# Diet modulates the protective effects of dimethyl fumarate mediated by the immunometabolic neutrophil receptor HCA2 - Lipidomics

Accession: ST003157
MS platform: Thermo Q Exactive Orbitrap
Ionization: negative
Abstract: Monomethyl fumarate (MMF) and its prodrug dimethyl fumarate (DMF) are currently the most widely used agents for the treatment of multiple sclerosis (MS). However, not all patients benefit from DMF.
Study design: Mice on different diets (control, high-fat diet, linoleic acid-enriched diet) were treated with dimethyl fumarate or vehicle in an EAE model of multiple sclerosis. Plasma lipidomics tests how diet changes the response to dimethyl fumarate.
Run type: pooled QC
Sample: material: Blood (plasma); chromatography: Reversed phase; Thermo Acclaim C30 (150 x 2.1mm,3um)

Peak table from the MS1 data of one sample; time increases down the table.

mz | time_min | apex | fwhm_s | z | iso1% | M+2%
1025.4316 | 7.88 | 5.1e5 | 13 | - | - | -
1129.4701 | 7.88 | 4.0e5 | 7 | - | - | -
1740.0257 | 7.88 | 3.7e5 | 10 | 1 | 60 | -
1681.0473 | 7.88 | 3.4e5 | 7 | 1 | 114 | -
1808.0112 | 7.88 | 2.5e5 | 16 | 1 | 49 | -
1868.0391 | 7.88 | 2.1e5 | 20 | - | - | -
939.5217 | 7.88 | 1.6e5 | 18 | - | - | -
942.4982 | 7.88 | 1.4e5 | 10 | - | - | -
1774.0413 | 7.88 | 1.4e5 | 17 | - | - | -
1818.0272 | 7.88 | 1.4e5 | 14 | - | - | -
602.4824 | 7.90 | 6.2e5 | 10 | 1 | 28 | -
771.5196 | 7.90 | 3.0e5 | 16 | 1 | 52 | -
2520.5667 | 7.90 | 1.8e5 | 10 | 1 | 93 | 87
2497.5911 | 7.90 | 1.3e5 | 27 | 1 | 93 | 85
2612.5616 | 7.90 | 1.3e5 | 10 | - | - | -
2655.5538 | 7.90 | 1.1e5 | 13 | - | - | -
1775.0498 | 7.95 | 4.3e5 | 10 | 1 | 118 | 64
972.4919 | 7.95 | 3.6e5 | 20 | 1 | 42 | 23
1109.6933 | 7.95 | 2.9e5 | 10 | - | - | -
1843.0370 | 7.95 | 2.5e5 | 10 | 1 | 99 | 55
759.5669 | 7.95 | 1.8e5 | 10 | - | - | -
782.5341 | 7.95 | 1.7e5 | 16 | - | - | -
2488.6082 | 7.95 | 1.6e5 | 16 | 1 | 156 | -
1764.0273 | 7.95 | 1.5e5 | 13 | 1 | 119 | -
983.4614 | 7.95 | 1.5e5 | 23 | 1 | 73 | -
2556.5897 | 7.95 | 1.4e5 | 13 | - | - | -
2581.6010 | 7.95 | 1.2e5 | 16 | 1 | 161 | -
1911.0313 | 7.95 | 1.2e5 | 25 | 1 | 106 | -
2590.5662 | 7.95 | 8.9e4 | 10 | 1 | 88 | -
1979.0110 | 7.95 | 8.1e4 | 22 | - | - | -
1733.0792 | 8.00 | 7.5e5 | 13 | 1 | 97 | 69
840.5776 | 8.00 | 6.9e5 | 16 | 1 | 52 | -
1801.0665 | 8.00 | 5.2e5 | 16 | 1 | 105 | 49
1632.1189 | 8.00 | 5.1e5 | 14 | 1 | 100 | 59
870.5864 | 8.00 | 5.1e5 | 16 | 1 | 53 | 23
1812.0837 | 8.00 | 4.7e5 | 17 | 1 | 90 | 57
1582.1040 | 8.00 | 4.6e5 | 17 | 1 | 94 | 54
816.5315 | 8.00 | 4.1e5 | 13 | 1 | 53 | -
712.4931 | 8.00 | 3.2e5 | 13 | - | - | -
1651.0958 | 8.00 | 3.1e5 | 17 | 1 | 60 | -
1768.0877 | 8.00 | 3.0e5 | 16 | 1 | 99 | 45
1869.0524 | 8.00 | 3.0e5 | 19 | 1 | 99 | -
1742.0580 | 8.00 | 2.9e5 | 13 | - | - | -
1700.1116 | 8.00 | 2.3e5 | 19 | 1 | 142 | 73
2514.6264 | 8.00 | 2.2e5 | 13 | - | - | -
1880.0730 | 8.00 | 2.2e5 | 16 | 1 | 113 | 63
908.5640 | 8.00 | 2.1e5 | 16 | 1 | 66 | -
693.4724 | 8.00 | 1.9e5 | 13 | - | - | -
1690.1031 | 8.00 | 1.8e5 | 16 | - | - | -
733.5494 | 8.00 | 1.7e5 | 12 | - | - | -
405.1892 | 8.00 | 1.6e5 | 47 | - | - | -
2006.0261 | 8.00 | 1.6e5 | 23 | - | - | -
2546.5801 | 8.00 | 1.5e5 | 10 | - | - | -
2650.5796 | 8.00 | 1.4e5 | 23 | - | - | -
1791.0524 | 8.00 | 1.4e5 | 22 | - | - | -
2624.5737 | 8.00 | 1.4e5 | 13 | - | - | -
2693.5565 | 8.00 | 1.3e5 | 30 | - | - | -
1949.0553 | 8.00 | 1.3e5 | 12 | - | - | -
938.5754 | 8.00 | 1.3e5 | 12 | - | - | -
2626.5947 | 8.00 | 1.2e5 | 19 | 1 | 81 | -
2642.5826 | 8.00 | 1.2e5 | 20 | - | - | -
2595.6253 | 8.00 | 1.1e5 | 12 | - | - | -
1901.0003 | 8.00 | 1.1e5 | 16 | - | - | -
1758.0857 | 8.00 | 1.0e5 | 17 | - | - | -
2523.5923 | 8.00 | 1.0e5 | 19 | 1 | 184 | -
1006.5625 | 8.00 | 1.0e5 | 16 | - | - | -
1092.4941 | 8.00 | 9.5e4 | 12 | - | - | -
1044.5392 | 8.00 | 9.5e4 | 19 | - | - | -
1836.0777 | 8.00 | 9.4e4 | 20 | - | - | -
1112.5267 | 8.00 | 7.3e4 | 21 | - | - | -
1019.5100 | 8.05 | 6.3e5 | 16 | 1 | 55 | -
1615.0776 | 8.05 | 5.6e5 | 16 | 1 | 106 | 53
1098.5102 | 8.05 | 4.6e5 | 24 | 1 | 55 | -
1040.4804 | 8.05 | 2.9e5 | 23 | 1 | 56 | -
1087.4968 | 8.05 | 2.9e5 | 16 | 1 | 54 | -
752.5236 | 8.05 | 2.8e5 | 12 | - | - | -
1719.0688 | 8.05 | 2.7e5 | 23 | 1 | 51 | -
843.5504 | 8.05 | 2.6e5 | 12 | - | - | -
968.5631 | 8.05 | 2.0e5 | 19 | 1 | 58 | -
880.5331 | 8.05 | 1.7e5 | 13 | - | - | -
1787.0726 | 8.05 | 1.4e5 | 16 | - | - | -
1155.4844 | 8.05 | 1.3e5 | 13 | - | - | -
1036.5524 | 8.05 | 1.2e5 | 13 | - | - | -
1834.0200 | 8.05 | 1.0e5 | 16 | - | - | -
1051.4496 | 8.05 | 9.8e4 | 23 | - | - | -
378.1532 | 8.05 | 9.2e4 | 25 | - | - | -
1125.5583 | 8.05 | 8.9e4 | 12 | - | - | -
362.1666 | 8.05 | 8.5e4 | 52 | - | - | -
1119.4320 | 8.05 | 8.0e4 | 12 | - | - | -
969.4938 | 8.11 | 6.7e5 | 13 | 1 | 49 | -
684.5425 | 8.11 | 4.5e5 | 13 | - | - | -
1037.4818 | 8.11 | 3.8e5 | 11 | 1 | 55 | -
1683.0566 | 8.11 | 2.9e5 | 30 | 1 | 103 | -
782.4991 | 8.11 | 2.7e5 | 11 | - | - | -
1751.0428 | 8.11 | 2.5e5 | 34 | 1 | 111 | 66
1166.4975 | 8.11 | 2.1e5 | 24 | 1 | 65 | -
1108.4659 | 8.11 | 2.0e5 | 22 | 1 | 59 | -
1819.0299 | 8.11 | 1.6e5 | 21 | 1 | 110 | -
1106.4724 | 8.11 | 1.2e5 | 15 | - | - | -
1176.4535 | 8.11 | 1.1e5 | 20 | 1 | 71 | -
1956.0135 | 8.11 | 7.0e4 | 21 | - | - | -
1234.4842 | 8.16 | 9.6e4 | 18 | - | - | -
1090.4904 | 8.16 | 5.6e4 | 14 | - | - | -
995.5118 | 8.22 | 3.4e5 | 14 | - | - | -
1542.8290 | 8.22 | 2.9e5 | 11 | 1 | 78 | -
778.5419 | 8.22 | 1.2e5 | 14 | - | - | -
959.4614 | 8.22 | 1.1e5 | 11 | - | - | -
926.5925 | 8.22 | 9.7e4 | 16 | - | - | -
1602.0755 | 8.22 | 6.0e4 | 11 | - | - | -
888.5021 | 8.26 | 5.4e5 | 11 | 1 | 52 | -
784.5509 | 8.26 | 4.6e5 | 14 | 1 | 50 | -
956.4877 | 8.26 | 2.6e5 | 11 | - | - | -
1063.4981 | 8.26 | 2.1e5 | 11 | - | - | -
804.5191 | 8.26 | 1.7e5 | 21 | 1 | 74 | -
1122.7082 | 8.26 | 1.3e5 | 11 | - | - | -
1603.0776 | 8.26 | 1.0e5 | 11 | - | - | -
906.5489 | 8.26 | 9.8e4 | 11 | - | - | -
1080.5391 | 8.26 | 9.3e4 | 14 | - | - | -
1694.0707 | 8.26 | 6.7e4 | 11 | - | - | -
1004.5083 | 8.30 | 5.6e5 | 11 | 1 | 51 | -
856.5331 | 8.30 | 4.7e5 | 10 | - | - | -
1072.4960 | 8.30 | 3.3e5 | 11 | 1 | 60 | -
806.4959 | 8.30 | 2.3e5 | 10 | - | - | -
1140.4829 | 8.30 | 2.2e5 | 11 | - | - | -
860.5804 | 8.30 | 1.8e5 | 10 | - | - | -
1612.0748 | 8.30 | 1.2e5 | 10 | - | - | -
1786.0694 | 8.30 | 1.2e5 | 11 | - | - | -
1013.5557 | 8.30 | 1.1e5 | 14 | - | - | -
1054.5229 | 8.35 | 5.8e5 | 12 | 1 | 62 | -
1221.7818 | 8.35 | 5.8e5 | 13 | 1 | 94 | -
1122.5106 | 8.35 | 3.0e5 | 10 | - | - | -
1742.0803 | 8.35 | 2.5e5 | 17 | - | - | -
1674.0984 | 8.39 | 4.7e5 | 12 | 1 | 63 | -
1503.1102 | 8.39 | 4.6e5 | 12 | - | - | -
1860.0793 | 8.39 | 3.2e5 | 12 | 1 | 118 | 62
2597.6358 | 8.39 | 3.1e5 | 12 | - | - | -
1594.1027 | 8.39 | 2.8e5 | 9 | - | - | -
810.5675 | 8.39 | 2.7e5 | 19 | - | - | -
1700.1067 | 8.39 | 2.7e5 | 31 | 1 | 79 | -
2481.6595 | 8.39 | 2.1e5 | 26 | - | - | -
1571.1078 | 8.39 | 2.1e5 | 17 | - | - | -
996.4901 | 8.44 | 7.3e5 | 16 | 1 | 57 | 29
1632.1188 | 8.44 | 6.6e5 | 19 | 1 | 110 | 90
2529.6572 | 8.44 | 6.2e5 | 14 | - | - | -
688.4926 | 8.44 | 5.5e5 | 14 | 1 | 48 | -
602.4823 | 8.44 | 5.4e5 | 12 | - | - | -
2496.6533 | 8.44 | 4.5e5 | 14 | - | - | -
791.4857 | 8.44 | 4.3e5 | 14 | - | - | -
737.5389 | 8.44 | 3.8e5 | 14 | - | - | -
867.5486 | 8.44 | 3.8e5 | 27 | - | - | -
770.5112 | 8.44 | 3.6e5 | 15 | - | - | -
1010.5048 | 8.44 | 3.1e5 | 16 | - | - | -
1531.1301 | 8.44 | 3.0e5 | 14 | - | - | -
932.5638 | 8.44 | 2.8e5 | 19 | 1 | 81 | -
2363.6737 | 8.44 | 2.5e5 | 14 | - | - | -
1802.0536 | 8.44 | 2.5e5 | 12 | 1 | 130 | 83
1620.1159 | 8.44 | 2.4e5 | 16 | - | - | -
2440.6753 | 8.44 | 2.4e5 | 20 | - | - | -
1544.0964 | 8.44 | 2.0e5 | 17 | 1 | 86 | -
755.5385 | 8.44 | 1.8e5 | 12 | - | - | -
908.5178 | 8.44 | 1.7e5 | 19 | - | - | -
1000.5489 | 8.44 | 1.2e5 | 19 | - | - | -
789.5815 | 8.44 | 1.0e5 | 28 | - | - | -
760.5569 | 8.50 | 7.9e5 | 14 | - | - | -
1518.1213 | 8.50 | 7.1e5 | 14 | 1 | 96 | 36
2385.6924 | 8.50 | 5.1e5 | 14 | - | - | -
791.5867 | 8.50 | 3.7e5 | 14 | 1 | 41 | -
893.4964 | 8.50 | 3.6e5 | 17 | 1 | 40 | -
2453.6743 | 8.50 | 3.1e5 | 14 | - | - | -
1587.1072 | 8.50 | 2.6e5 | 17 | - | - | -
2391.6586 | 8.50 | 2.3e5 | 14 | - | - | -
1666.1002 | 8.50 | 2.0e5 | 29 | - | - | -
2466.6782 | 8.50 | 2.0e5 | 14 | - | - | -
780.5192 | 8.50 | 1.6e5 | 19 | - | - | -
2351.6667 | 8.50 | 1.5e5 | 23 | - | - | -
2500.6378 | 8.50 | 9.7e4 | 23 | - | - | -
1750.1204 | 8.55 | 7.7e5 | 14 | 1 | 94 | 58
1557.0877 | 8.55 | 7.0e5 | 19 | - | - | -
820.5722 | 8.55 | 6.8e5 | 17 | 1 | 53 | -
745.5039 | 8.55 | 5.7e5 | 14 | - | - | -
2489.6920 | 8.55 | 4.5e5 | 17 | - | - | -
1648.1322 | 8.55 | 4.3e5 | 20 | - | - | -
2487.6902 | 8.55 | 3.4e5 | 17 | - | - | -
1757.0892 | 8.55 | 2.7e5 | 16 | 1 | 102 | -
764.5546 | 8.55 | 2.2e5 | 17 | - | - | -
1064.4789 | 8.55 | 2.1e5 | 22 | 1 | 87 | -
1715.1076 | 8.55 | 1.8e5 | 17 | - | - | -
1863.0861 | 8.55 | 9.3e4 | 19 | - | - | -
935.5395 | 8.55 | 8.7e4 | 22 | - | - | -
1709.1594 | 8.62 | 5.2e5 | 13 | - | - | -
890.5925 | 8.62 | 4.0e5 | 13 | 1 | 87 | -
864.5013 | 8.62 | 3.5e5 | 13 | - | - | -
1819.1113 | 8.62 | 2.8e5 | 13 | - | - | -
1582.0922 | 8.67 | 5.7e5 | 24 | 1 | 98 | -
909.5536 | 8.67 | 3.3e5 | 13 | - | - | -
1650.0913 | 8.67 | 2.8e5 | 23 | - | - | -
771.5189 | 8.67 | 1.6e5 | 26 | - | - | -
659.5134 | 8.72 | 5.3e5 | 13 | - | - | -
1424.8250 | 8.72 | 4.0e5 | 12 | - | - | -
2408.6494 | 8.77 | 7.6e5 | 14 | - | - | -
557.4571 | 8.77 | 4.3e5 | 30 | 1 | 47 | -
1604.0837 | 8.77 | 2.9e5 | 9 | - | - | -
1632.1137 | 8.82 | 7.6e5 | 14 | 1 | 114 | -
1546.0745 | 8.82 | 6.7e5 | 14 | 1 | 57 | -
1744.0947 | 8.82 | 5.9e5 | 18 | 1 | 115 | 57
1556.1470 | 8.82 | 5.4e5 | 14 | - | - | -
1529.1289 | 8.82 | 3.1e5 | 17 | - | - | -
830.4945 | 8.82 | 2.9e5 | 14 | - | - | -
2316.6590 | 8.82 | 1.7e5 | 18 | - | - | -
827.4594 | 8.89 | 6.0e5 | 14 | - | - | -
1622.1349 | 8.89 | 6.0e5 | 14 | 1 | 118 | 59
843.5481 | 8.89 | 5.7e5 | 14 | - | - | -
1754.0485 | 8.89 | 5.1e5 | 14 | 1 | 103 | -
2526.6506 | 8.89 | 4.3e5 | 14 | 1 | 94 | -
746.5128 | 8.89 | 4.1e5 | 32 | - | - | -
303.2325 | 8.89 | 3.3e5 | 14 | - | - | -
986.5067 | 8.89 | 3.0e5 | 14 | - | - | -
1599.0993 | 8.89 | 2.8e5 | 20 | - | - | -
908.5631 | 8.89 | 2.7e5 | 14 | - | - | -
843.5856 | 8.89 | 2.5e5 | 14 | - | - | -
2483.6761 | 8.95 | 7.1e5 | 12 | 1 | 129 | -
1549.1227 | 8.95 | 6.8e5 | 18 | - | - | -
675.5185 | 8.95 | 3.4e5 | 25 | - | - | -
2509.6764 | 8.95 | 2.1e5 | 18 | - | - | -
2435.6702 | 9.01 | 4.4e5 | 32 | 1 | 130 | -
2410.6640 | 9.01 | 4.1e5 | 28 | - | - | -
1498.1061 | 9.07 | 7.8e5 | 14 | - | - | -
1534.1011 | 9.07 | 5.7e5 | 24 | 1 | 117 | -
949.4942 | 9.07 | 4.3e5 | 21 | 1 | 79 | -
801.9576 | 9.12 | 6.7e5 | 21 | - | - | -
689.5611 | 9.12 | 5.6e5 | 14 | 1 | 54 | -
1617.0938 | 9.12 | 5.4e5 | 31 | - | - | -
1551.0983 | 9.12 | 4.6e5 | 14 | - | - | -
2331.6801 | 9.12 | 3.8e5 | 21 | 1 | 109 | 91
884.5663 | 9.12 | 3.7e5 | 21 | - | - | -
2307.6581 | 9.12 | 2.9e5 | 32 | - | - | -
2401.6771 | 9.12 | 2.4e5 | 24 | - | - | -
794.5322 | 9.18 | 7.6e5 | 14 | - | - | -
848.5441 | 9.18 | 7.1e5 | 35 | 1 | 32 | -
819.5485 | 9.18 | 6.6e5 | 21 | 1 | 65 | -
810.5287 | 9.18 | 5.2e5 | 21 | - | - | -
561.4890 | 9.18 | 3.6e5 | 25 | - | - | -
671.4670 | 9.18 | 3.0e5 | 14 | - | - | -
747.5154 | 9.18 | 2.7e5 | 44 | - | - | -
948.4924 | 9.24 | 5.6e5 | 32 | - | - | -
293.1757 | 9.24 | 5.5e5 | 21 | - | - | -
1706.0535 | 9.24 | 4.1e5 | 14 | 1 | 106 | -
1600.1528 | 9.24 | 3.8e5 | 14 | - | - | -
1668.1250 | 9.24 | 2.6e5 | 14 | - | - | -
438.0983 | 9.24 | 1.5e5 | 18 | - | - | -
2395.7133 | 9.30 | 7.9e5 | 18 | 1 | 143 | 90
843.5960 | 9.30 | 7.5e5 | 21 | - | - | -
818.5445 | 9.30 | 4.0e5 | 18 | - | - | -
1696.0962 | 9.30 | 4.0e5 | 28 | 1 | 95 | -
2280.6419 | 9.30 | 3.8e5 | 14 | - | - | -
2480.6630 | 9.30 | 3.4e5 | 14 | - | - | -
1603.1330 | 9.30 | 2.2e5 | 14 | - | - | -
814.5614 | 9.36 | 6.1e5 | 14 | - | - | -
361.1634 | 9.36 | 5.4e5 | 22 | - | - | -
974.5077 | 9.36 | 5.1e5 | 18 | 1 | 59 | -
1748.1266 | 9.36 | 5.1e5 | 14 | 1 | 96 | -
2463.7083 | 9.36 | 4.0e5 | 14 | - | - | -
2532.6870 | 9.36 | 2.5e5 | 34 | - | - | -
860.5818 | 9.36 | 2.2e5 | 14 | - | - | -
2375.6478 | 9.36 | 1.8e5 | 18 | - | - | -
2482.6802 | 9.36 | 1.4e5 | 14 | - | - | -
1590.0615 | 9.42 | 3.6e5 | 14 | - | - | -
890.5905 | 9.42 | 2.7e5 | 14 | - | - | -
1476.8572 | 9.47 | 7.9e5 | 14 | 1 | 86 | -
886.6202 | 9.47 | 5.1e5 | 21 | - | - | -
834.5275 | 9.47 | 4.1e5 | 42 | - | - | -
1649.1664 | 9.54 | 7.6e5 | 17 | 1 | 99 | 55
1623.1492 | 9.54 | 6.6e5 | 11 | 1 | 107 | -
933.5797 | 9.54 | 5.8e5 | 13 | 1 | 73 | -
988.5539 | 9.54 | 4.6e5 | 28 | - | - | -
1704.1406 | 9.59 | 5.4e5 | 24 | 1 | 91 | -
2500.6914 | 9.59 | 4.9e5 | 14 | 1 | 160 | -
1728.1334 | 9.59 | 4.1e5 | 14 | - | - | -
1580.1720 | 9.59 | 3.0e5 | 14 | - | - | -
2419.7136 | 9.59 | 2.7e5 | 34 | 1 | 150 | -
2512.6934 | 9.59 | 2.4e5 | 18 | 1 | 171 | -
2450.6892 | 9.59 | 1.8e5 | 13 | 1 | 179 | -
2487.7040 | 9.59 | 1.7e5 | 34 | 1 | 163 | -
2576.6705 | 9.59 | 1.3e5 | 31 | - | - | -
2555.6685 | 9.64 | 7.0e5 | 20 | 1 | 201 | -
2577.6464 | 9.64 | 4.6e5 | 24 | 1 | 148 | -
1632.1089 | 9.64 | 3.6e5 | 21 | - | - | -
2569.6739 | 9.64 | 3.5e5 | 13 | 1 | 83 | -
2520.6680 | 9.64 | 3.0e5 | 16 | 1 | 109 | 76
2544.6776 | 9.64 | 2.9e5 | 24 | 1 | 125 | -
1862.0707 | 9.64 | 2.6e5 | 17 | 1 | 115 | 84
2481.7204 | 9.64 | 2.6e5 | 16 | - | - | -
2614.6638 | 9.64 | 2.4e5 | 17 | - | - | -
1667.1155 | 9.64 | 2.4e5 | 42 | - | - | -
2553.6610 | 9.64 | 2.4e5 | 27 | 1 | 111 | -
1575.1368 | 9.64 | 2.2e5 | 24 | - | - | -
967.5541 | 9.64 | 2.0e5 | 31 | - | - | -
1830.1045 | 9.64 | 1.9e5 | 20 | 1 | 102 | -
2428.6809 | 9.64 | 1.8e5 | 27 | - | - | -
2565.6726 | 9.64 | 1.7e5 | 21 | - | - | -
1711.0979 | 9.64 | 1.4e5 | 35 | 1 | 126 | -
2536.6932 | 9.64 | 1.2e5 | 20 | - | - | -
911.5637 | 9.70 | 5.9e5 | 17 | 1 | 55 | -
730.5405 | 9.70 | 5.8e5 | 20 | 1 | 60 | -
2602.6543 | 9.70 | 4.1e5 | 13 | 1 | 152 | 83
1628.0805 | 9.70 | 3.2e5 | 18 | - | - | -
2472.7414 | 9.70 | 2.0e5 | 13 | - | - | -
2461.6920 | 9.70 | 1.2e5 | 28 | 1 | 164 | -
2567.6615 | 9.70 | 1.2e5 | 21 | - | - | -
756.5195 | 9.77 | 6.4e5 | 14 | 1 | 47 | -
819.5767 | 9.77 | 6.0e5 | 21 | - | - | -
814.5014 | 9.77 | 4.3e5 | 10 | - | - | -
1805.0999 | 9.77 | 3.4e5 | 18 | 1 | 94 | 66
1730.1501 | 9.77 | 3.2e5 | 24 | 1 | 93 | -
1688.1817 | 9.77 | 2.9e5 | 20 | 1 | 86 | -
1787.1330 | 9.77 | 2.9e5 | 14 | 1 | 102 | -
808.5124 | 9.77 | 2.7e5 | 10 | - | - | -
2646.6384 | 9.77 | 2.1e5 | 17 | - | - | -
2573.6843 | 9.77 | 1.9e5 | 21 | - | - | -
2506.6957 | 9.77 | 1.6e5 | 24 | - | - | -
2588.6581 | 9.77 | 1.2e5 | 24 | - | - | -
2631.6510 | 9.77 | 1.2e5 | 14 | - | - | -
736.5508 | 9.81 | 5.1e5 | 18 | 1 | 39 | -
782.5341 | 9.81 | 4.8e5 | 14 | - | - | -
899.5678 | 9.81 | 3.2e5 | 18 | - | - | -
1657.1323 | 9.81 | 3.0e5 | 14 | 1 | 78 | -
1089.5149 | 9.81 | 2.9e5 | 14 | - | - | -
1874.0880 | 9.81 | 1.6e5 | 10 | - | - | -
845.5676 | 9.81 | 1.5e5 | 18 | - | - | -
1646.1286 | 9.87 | 5.6e5 | 14 | - | - | -
1625.1571 | 9.87 | 4.1e5 | 22 | - | - | -
1750.1256 | 9.87 | 3.3e5 | 14 | - | - | -
1781.0987 | 9.87 | 2.1e5 | 15 | - | - | -
1771.0760 | 9.87 | 2.0e5 | 18 | - | - | -
1839.0621 | 9.87 | 1.3e5 | 14 | - | - | -
791.6079 | 9.93 | 7.8e5 | 17 | 1 | 52 | -
908.5646 | 9.93 | 7.8e5 | 17 | 1 | 49 | -
997.5255 | 9.93 | 6.7e5 | 15 | 1 | 59 | -
919.6177 | 9.93 | 5.5e5 | 15 | 1 | 57 | -
1065.5128 | 9.93 | 3.7e5 | 11 | 1 | 51 | -
1725.1134 | 9.93 | 3.2e5 | 15 | 1 | 79 | -
1713.1116 | 9.93 | 2.7e5 | 15 | - | - | -
976.5541 | 9.93 | 2.7e5 | 17 | 1 | 52 | -
987.6050 | 9.93 | 2.2e5 | 14 | - | - | -
1000.5243 | 9.93 | 1.8e5 | 24 | - | - | -
405.1897 | 9.93 | 8.9e4 | 17 | - | - | -
777.5414 | 10.00 | 7.1e5 | 13 | - | - | -
708.5479 | 10.00 | 3.2e5 | 13 | - | - | -
894.5486 | 10.00 | 1.4e5 | 20 | - | - | -
1059.5594 | 10.00 | 1.4e5 | 27 | - | - | -
1044.5421 | 10.00 | 1.2e5 | 14 | - | - | -
325.1846 | 10.00 | 5.7e4 | 13 | - | - | -
832.5135 | 10.05 | 6.8e5 | 17 | 1 | 49 | -
762.5671 | 10.05 | 5.1e5 | 35 | 1 | 51 | -
816.5181 | 10.05 | 3.3e5 | 23 | 1 | 47 | -
938.5352 | 10.05 | 2.1e5 | 23 | 1 | 53 | -
1006.5241 | 10.05 | 1.4e5 | 13 | - | - | -
702.5458 | 10.05 | 1.2e5 | 16 | - | - | -
1126.5458 | 10.05 | 9.3e4 | 19 | - | - | -
952.5521 | 10.15 | 6.9e5 | 16 | - | - | -
948.5557 | 10.15 | 5.1e5 | 12 | 1 | 59 | -
726.5460 | 10.15 | 3.7e5 | 15 | - | - | -
1020.5402 | 10.15 | 3.2e5 | 12 | - | - | -
1016.5438 | 10.15 | 3.1e5 | 12 | - | - | -
1653.1596 | 10.15 | 2.5e5 | 13 | - | - | -
1088.5267 | 10.15 | 1.6e5 | 12 | - | - | -
826.5986 | 10.15 | 1.4e5 | 12 | - | - | -
1725.1356 | 10.15 | 1.2e5 | 23 | - | - | -
806.5360 | 10.19 | 5.7e5 | 16 | 1 | 57 | -
1596.1579 | 10.19 | 4.7e5 | 13 | 1 | 119 | 66
974.5731 | 10.19 | 4.3e5 | 16 | 1 | 67 | -
1668.1437 | 10.19 | 4.1e5 | 13 | 1 | 110 | 64
1626.1738 | 10.19 | 3.5e5 | 17 | 1 | 121 | -
1694.1602 | 10.19 | 3.1e5 | 17 | - | - | -
786.5310 | 10.19 | 2.9e5 | 17 | - | - | -
1737.1357 | 10.19 | 2.6e5 | 13 | - | - | -
782.5718 | 10.19 | 2.3e5 | 38 | 1 | 41 | -
1679.1677 | 10.19 | 2.2e5 | 23 | - | - | -
1675.1748 | 10.19 | 1.9e5 | 12 | - | - | -
978.5680 | 10.19 | 1.3e5 | 23 | - | - | -
1570.1395 | 10.19 | 1.1e5 | 12 | - | - | -
1516.1133 | 10.19 | 1.0e5 | 12 | 1 | 124 | -
1622.1741 | 10.25 | 7.1e5 | 21 | 1 | 94 | 57
1522.1349 | 10.25 | 6.2e5 | 15 | - | - | -
1032.5404 | 10.25 | 5.9e5 | 17 | 1 | 59 | 20
990.5678 | 10.25 | 5.6e5 | 41 | 1 | 52 | -
678.3449 | 10.25 | 5.0e5 | 14 | - | - | -
866.5009 | 10.25 | 4.7e5 | 14 | 1 | 58 | -
974.5077 | 10.25 | 4.6e5 | 14 | - | - | -
1691.1766 | 10.25 | 4.0e5 | 21 | - | - | -
910.5799 | 10.25 | 3.6e5 | 17 | - | - | -
872.6042 | 10.25 | 3.0e5 | 14 | - | - | -
1042.4965 | 10.25 | 3.0e5 | 10 | 1 | 50 | -
633.3468 | 10.25 | 2.6e5 | 14 | - | - | -
845.5656 | 10.25 | 2.3e5 | 10 | - | - | -
1100.5279 | 10.25 | 2.2e5 | 27 | 1 | 74 | -
1058.5563 | 10.25 | 2.0e5 | 31 | - | - | -
1532.1045 | 10.25 | 2.0e5 | 10 | 1 | 106 | -
1816.1173 | 10.25 | 1.7e5 | 18 | 1 | 154 | 76
988.5202 | 10.25 | 1.6e5 | 14 | - | - | -
